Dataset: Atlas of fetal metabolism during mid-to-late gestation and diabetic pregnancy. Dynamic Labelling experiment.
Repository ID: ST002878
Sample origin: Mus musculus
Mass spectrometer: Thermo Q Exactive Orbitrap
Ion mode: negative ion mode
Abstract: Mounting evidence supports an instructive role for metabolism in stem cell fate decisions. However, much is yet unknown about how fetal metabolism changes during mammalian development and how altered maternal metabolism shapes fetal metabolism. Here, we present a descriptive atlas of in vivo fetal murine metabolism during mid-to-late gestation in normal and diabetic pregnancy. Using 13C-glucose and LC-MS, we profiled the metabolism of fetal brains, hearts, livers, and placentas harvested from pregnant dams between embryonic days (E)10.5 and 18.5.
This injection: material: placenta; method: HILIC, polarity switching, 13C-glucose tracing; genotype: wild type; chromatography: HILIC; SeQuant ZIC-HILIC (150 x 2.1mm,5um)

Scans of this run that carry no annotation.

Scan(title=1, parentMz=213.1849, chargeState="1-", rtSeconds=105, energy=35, masses=np.array([59.012, 63.961, 77.969, 141.126, 169.122, 169.159, 213.185]), heights=np.array([6, 1, 1, 2, 3, 1, 100]))

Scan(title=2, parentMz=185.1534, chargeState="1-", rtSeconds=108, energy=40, masses=np.array([51.016, 57.974, 72.992, 83.049, 114.957, 139.111, 140.053, 141.090, 141.127, 167.107, 185.153]), heights=np.array([1, 3, 4, 2, 5, 6, 2, 2, 2, 7, 100]))

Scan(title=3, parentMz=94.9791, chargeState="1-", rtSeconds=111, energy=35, masses=np.array([76.969, 94.979]), heights=np.array([100, 82]))

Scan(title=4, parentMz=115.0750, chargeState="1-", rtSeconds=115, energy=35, masses=np.array([71.012, 71.049, 115.075]), heights=np.array([20, 23, 100]))

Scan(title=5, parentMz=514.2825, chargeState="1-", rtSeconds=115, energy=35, masses=np.array([53.066, 56.958, 61.987, 81.991, 114.933, 114.941, 155.864, 303.011, 306.361, 324.223, 514.283]), heights=np.array([1, 2, 2, 2, 2, 2, 2, 2, 2, 2, 100]))

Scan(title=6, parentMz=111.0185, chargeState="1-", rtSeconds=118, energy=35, masses=np.array([83.048, 111.019]), heights=np.array([22, 100]))

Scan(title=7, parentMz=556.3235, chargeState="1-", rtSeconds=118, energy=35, masses=np.array([78.958, 96.968, 111.955, 125.000, 152.994, 163.015, 179.010, 180.018, 238.084, 255.232, 409.235, 464.276]), heights=np.array([36, 5, 6, 25, 65, 5, 6, 13, 3, 100, 8, 4]))

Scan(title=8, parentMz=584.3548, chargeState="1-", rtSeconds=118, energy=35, masses=np.array([78.958, 96.968, 111.955, 125.000, 152.994, 163.015, 179.010, 180.018, 238.084, 283.263, 437.267, 463.281, 492.308]), heights=np.array([36, 6, 6, 24, 64, 4, 6, 10, 3, 100, 7, 3, 5]))

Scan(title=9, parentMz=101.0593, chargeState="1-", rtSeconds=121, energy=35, masses=np.array([54.271, 57.033, 57.578, 61.811, 76.321, 89.427, 95.592]), heights=np.array([77, 98, 78, 100, 96, 92, 81]))

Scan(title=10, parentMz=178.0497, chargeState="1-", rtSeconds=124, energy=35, masses=np.array([54.069, 79.956, 81.017, 87.007, 135.063, 146.919, 161.044, 161.832]), heights=np.array([25, 33, 36, 40, 100, 32, 44, 36]))

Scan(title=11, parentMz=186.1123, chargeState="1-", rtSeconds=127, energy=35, masses=np.array([97.064, 125.096, 142.122, 186.112]), heights=np.array([6, 100, 7, 83]))

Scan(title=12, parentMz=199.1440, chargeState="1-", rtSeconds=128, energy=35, masses=np.array([135.044, 181.133]), heights=np.array([4, 100]))

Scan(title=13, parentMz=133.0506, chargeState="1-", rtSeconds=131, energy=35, masses=np.array([73.997, 115.919, 133.050]), heights=np.array([4, 100, 13]))

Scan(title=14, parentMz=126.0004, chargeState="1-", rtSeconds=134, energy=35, masses=np.array([57.974, 58.975, 69.064, 76.962, 79.956, 84.044, 86.928, 98.023, 101.005]), heights=np.array([45, 39, 39, 41, 97, 55, 47, 66, 100]))

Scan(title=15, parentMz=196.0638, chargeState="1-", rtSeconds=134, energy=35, masses=np.array([70.066, 79.956, 109.969, 144.821, 152.038, 177.894, 177.927, 196.064]), heights=np.array([4, 14, 4, 5, 4, 7, 5, 100]))

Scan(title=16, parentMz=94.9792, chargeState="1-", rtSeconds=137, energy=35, masses=np.array([76.969, 94.979]), heights=np.array([100, 70]))

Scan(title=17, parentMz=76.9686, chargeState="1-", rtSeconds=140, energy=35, masses=np.array([59.966, 76.969]), heights=np.array([1, 100]))

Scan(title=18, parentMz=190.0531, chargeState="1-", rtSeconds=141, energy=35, masses=np.array([58.924, 84.044, 98.060, 101.908, 112.039, 122.027, 142.049, 144.044, 148.042, 190.053]), heights=np.array([4, 25, 31, 4, 13, 4, 65, 7, 100, 32]))

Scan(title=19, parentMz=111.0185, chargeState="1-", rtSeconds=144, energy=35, masses=np.array([83.049, 111.019]), heights=np.array([18, 100]))

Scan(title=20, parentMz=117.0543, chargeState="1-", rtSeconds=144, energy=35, masses=np.array([59.012, 61.986, 71.049, 72.062, 73.028, 90.009, 97.024, 99.924, 115.039, 117.054]), heights=np.array([49, 3, 45, 3, 34, 4, 3, 15, 4, 100]))

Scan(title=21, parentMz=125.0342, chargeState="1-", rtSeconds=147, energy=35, masses=np.array([70.050, 81.033, 125.034]), heights=np.array([3, 4, 100]))

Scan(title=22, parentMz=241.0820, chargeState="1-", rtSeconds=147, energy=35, masses=np.array([50.276, 54.268, 59.621, 62.450, 62.768, 63.406, 76.259, 89.039, 90.557, 225.025]), heights=np.array([69, 75, 74, 80, 82, 88, 100, 78, 77, 89]))

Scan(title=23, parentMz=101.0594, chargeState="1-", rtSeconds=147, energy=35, masses=np.array([50.364, 50.929, 51.309, 57.499, 58.001, 59.012, 61.849, 86.353, 87.657]), heights=np.array([72, 70, 62, 62, 64, 100, 73, 71, 90]))

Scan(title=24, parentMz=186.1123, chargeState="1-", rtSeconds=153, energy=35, masses=np.array([125.096, 142.122, 169.086, 186.112]), heights=np.array([100, 9, 4, 83]))

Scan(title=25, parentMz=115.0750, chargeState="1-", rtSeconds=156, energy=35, masses=np.array([71.012, 71.049, 115.075]), heights=np.array([17, 14, 100]))

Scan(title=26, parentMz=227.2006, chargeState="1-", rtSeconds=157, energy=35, masses=np.array([55.936, 82.028, 85.901, 93.033, 114.054, 169.097, 183.113, 227.201]), heights=np.array([1, 1, 1, 1, 3, 6, 2, 100]))

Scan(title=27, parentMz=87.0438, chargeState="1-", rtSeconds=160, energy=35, masses=np.array([54.342, 61.031, 71.226, 87.044]), heights=np.array([2, 3, 2, 100]))

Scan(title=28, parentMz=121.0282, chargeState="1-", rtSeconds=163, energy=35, masses=np.array([79.956, 87.989, 93.033, 108.020, 121.028]), heights=np.array([1, 1, 8, 2, 100]))

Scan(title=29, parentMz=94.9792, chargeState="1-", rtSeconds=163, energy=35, masses=np.array([76.969, 94.979]), heights=np.array([100, 77]))

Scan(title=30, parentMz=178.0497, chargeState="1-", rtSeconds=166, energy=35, masses=np.array([80.964, 87.007, 99.007, 151.076]), heights=np.array([66, 100, 68, 80]))

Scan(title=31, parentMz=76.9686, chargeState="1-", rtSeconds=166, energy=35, masses=np.array([59.966, 76.969]), heights=np.array([1, 100]))

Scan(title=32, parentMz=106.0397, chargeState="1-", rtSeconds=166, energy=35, masses=np.array([64.018, 65.013, 69.075, 79.948, 88.086, 101.990, 106.040]), heights=np.array([7, 9, 3, 2, 3, 2, 100]))

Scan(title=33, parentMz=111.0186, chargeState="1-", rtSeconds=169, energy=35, masses=np.array([83.013, 104.913, 111.019]), heights=np.array([7, 7, 100]))

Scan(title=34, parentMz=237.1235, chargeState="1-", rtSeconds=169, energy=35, masses=np.array([65.949, 166.921, 193.134, 237.124]), heights=np.array([2, 2, 16, 100]))

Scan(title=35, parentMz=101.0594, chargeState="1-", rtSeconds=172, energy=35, masses=np.array([53.103, 55.501, 57.033, 67.709, 75.446, 82.977, 83.728]), heights=np.array([11, 11, 100, 12, 14, 12, 17]))

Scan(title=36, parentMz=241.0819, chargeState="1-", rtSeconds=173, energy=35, masses=np.array([51.495, 91.183, 103.707, 115.791, 171.837, 199.344, 206.860]), heights=np.array([83, 87, 84, 90, 100, 90, 100]))

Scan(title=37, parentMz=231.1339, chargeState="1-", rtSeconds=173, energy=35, masses=np.array([73.039, 74.023, 130.086, 143.117, 166.053, 169.097, 187.107, 231.134]), heights=np.array([8, 15, 56, 40, 7, 8, 100, 5]))

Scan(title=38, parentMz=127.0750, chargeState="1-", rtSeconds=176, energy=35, masses=np.array([58.992, 68.994, 85.028, 85.064, 111.043]), heights=np.array([100, 82, 7, 11, 8]))

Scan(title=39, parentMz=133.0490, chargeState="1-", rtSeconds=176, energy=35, masses=np.array([51.999, 65.013, 72.992, 75.007, 91.028, 91.957, 115.919, 133.049]), heights=np.array([5, 7, 39, 7, 5, 6, 100, 53]))

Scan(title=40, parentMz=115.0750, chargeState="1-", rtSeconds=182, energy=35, masses=np.array([53.968, 71.012, 71.049, 73.039, 82.968, 95.106, 97.028, 115.075]), heights=np.array([4, 40, 22, 5, 5, 5, 5, 100]))

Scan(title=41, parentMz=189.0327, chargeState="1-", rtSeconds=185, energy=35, masses=np.array([61.903, 69.905, 74.023, 85.028, 111.007, 143.045, 146.953, 155.045, 175.875]), heights=np.array([36, 41, 62, 58, 100, 62, 38, 56, 44]))

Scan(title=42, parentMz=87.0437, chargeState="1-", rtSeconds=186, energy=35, masses=np.array([54.106, 64.808, 68.421, 69.599, 87.044]), heights=np.array([3, 3, 3, 3, 100]))

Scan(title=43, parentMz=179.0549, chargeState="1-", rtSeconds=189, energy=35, masses=np.array([66.207, 67.320, 109.329, 118.459, 135.659, 161.045, 175.768, 179.055]), heights=np.array([46, 46, 58, 60, 53, 63, 53, 100]))

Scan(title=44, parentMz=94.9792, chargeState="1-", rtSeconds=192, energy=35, masses=np.array([76.969, 94.979]), heights=np.array([100, 74]))

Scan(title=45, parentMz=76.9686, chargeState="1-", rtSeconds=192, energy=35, masses=np.array([59.966, 76.969]), heights=np.array([1, 100]))

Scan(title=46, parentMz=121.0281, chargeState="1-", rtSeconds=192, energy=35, masses=np.array([79.956, 83.085, 93.033, 94.992, 102.044, 121.028]), heights=np.array([17, 4, 18, 6, 4, 100]))

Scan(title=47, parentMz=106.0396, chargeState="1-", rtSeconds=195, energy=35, masses=np.array([64.018, 65.013, 106.040]), heights=np.array([8, 13, 100]))

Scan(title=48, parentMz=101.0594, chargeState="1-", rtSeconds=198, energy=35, masses=np.array([51.031, 57.033, 57.365, 59.012, 61.280]), heights=np.array([6, 100, 5, 14, 5]))

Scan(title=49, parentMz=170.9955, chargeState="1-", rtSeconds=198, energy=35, masses=np.array([86.023, 96.959, 127.075, 170.996]), heights=np.array([2, 49, 6, 100]))

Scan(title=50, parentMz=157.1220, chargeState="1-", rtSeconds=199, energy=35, masses=np.array([73.028, 113.060, 130.040, 157.122]), heights=np.array([4, 14, 3, 100]))

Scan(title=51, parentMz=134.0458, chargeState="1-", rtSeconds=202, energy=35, masses=np.array([80.964, 92.024, 107.035, 116.919, 134.046]), heights=np.array([6, 2, 9, 2, 100]))
